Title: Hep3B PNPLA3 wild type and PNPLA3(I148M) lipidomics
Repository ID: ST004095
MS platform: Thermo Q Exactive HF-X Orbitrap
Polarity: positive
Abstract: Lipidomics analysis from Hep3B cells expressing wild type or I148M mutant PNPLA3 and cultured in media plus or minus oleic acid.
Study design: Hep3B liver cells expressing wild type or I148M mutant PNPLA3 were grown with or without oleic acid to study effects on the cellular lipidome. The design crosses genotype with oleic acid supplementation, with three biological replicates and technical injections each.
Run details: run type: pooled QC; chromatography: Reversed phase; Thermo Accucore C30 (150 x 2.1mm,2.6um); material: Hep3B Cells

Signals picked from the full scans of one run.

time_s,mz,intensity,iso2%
1171,913.725,1.1e6,-
1171,993.729,1.0e6,-
1171,563.503,8.0e5,-
1172,977.754,2.3e6,-
1172,968.916,2.0e6,-
1172,951.883,2.0e6,-
1172,969.835,1.8e6,-
1172,914.777,8.2e5,-
1173,1648.447,2.6e6,-
1173,1430.009,2.5e6,-
1173,1646.445,1.3e6,-
1173,383.330,1.3e6,-
1173,1451.988,1.1e6,-
1173,984.802,1.0e6,-
1173,864.761,6.7e5,-
1173,856.792,6.2e5,-
1174,912.802,2.3e6,-
1174,1250.138,1.5e6,-
1174,313.143,6.1e5,-
1174,788.614,5.6e5,-
1175,891.683,6.1e6,28
1175,926.780,5.5e6,20
1175,1755.448,1.2e6,-
1175,1267.158,1.1e6,-
1175,1478.005,1.0e6,-
1175,854.732,9.2e5,-
1175,290.268,9.0e5,-
1175,659.598,5.9e5,-
1176,682.653,6.5e6,-
1176,1723.474,2.0e6,-
1176,571.472,1.9e6,-
1176,960.798,1.3e6,-
1176,1729.436,1.1e6,-
1176,905.687,8.3e5,-
1176,512.300,7.0e5,-
1176,217.685,6.0e5,-
1177,917.698,6.8e6,20
1177,952.795,5.2e6,24
1177,683.608,4.6e6,-
1177,1749.492,2.8e6,78
1177,1456.026,2.2e6,41
1177,1775.506,2.1e6,83
1177,879.742,2.0e6,-
1177,597.487,1.9e6,-
1177,938.817,1.9e6,-
1177,1026.834,6.9e5,-
1178,928.743,4.0e6,-
1178,702.650,2.2e6,-
1178,625.518,1.7e6,-
1178,944.717,1.6e6,-
1178,623.502,1.3e6,-
1178,904.668,1.3e6,-
1178,1802.525,1.3e6,-
1178,419.315,1.2e6,-
1178,863.293,1.1e6,-
1178,527.434,7.1e5,-
1179,1699.474,5.0e6,-
1179,1673.459,4.7e6,-
1179,979.814,2.0e6,-
1179,961.804,9.7e5,-
1179,841.667,6.2e6,-
1179,813.909,3.6e6,-
1179,827.654,3.1e6,-
1179,1647.444,2.4e6,-
1179,302.790,9.7e5,-
1179,681.595,7.4e5,-
1180,1628.394,4.1e6,67
1180,814.899,1.9e6,-
1180,803.711,1.4e6,-
1180,205.437,1.3e6,-
1180,205.432,1.2e6,-
1181,850.748,6.3e6,-
1181,1602.377,5.0e6,58
1181,815.652,4.2e6,-
1181,214.384,3.9e6,-
1181,821.814,2.9e6,-
1181,520.508,2.7e6,-
1181,1645.375,1.4e6,-
1182,1576.363,3.4e6,59
1182,579.525,2.0e6,-
1182,205.181,1.7e6,-
1182,302.792,1.6e6,-
1182,820.309,1.5e6,-
1183,1520.384,2.5e6,-
1183,205.186,1.5e6,-
1184,999.818,6.4e6,-
1184,551.500,6.4e6,-
1184,773.662,4.4e6,-
1184,214.380,2.9e6,-
1184,829.726,2.0e6,-
1184,214.387,1.6e6,-
1184,1679.489,1.5e6,-
1184,964.908,1.3e6,-
1184,496.423,1.2e6,-
1184,211.936,9.7e5,-
1185,996.801,3.1e6,-
1185,1654.414,3.0e6,71
1185,839.598,2.4e6,-
1185,854.002,2.3e6,-
1185,847.682,1.9e6,-
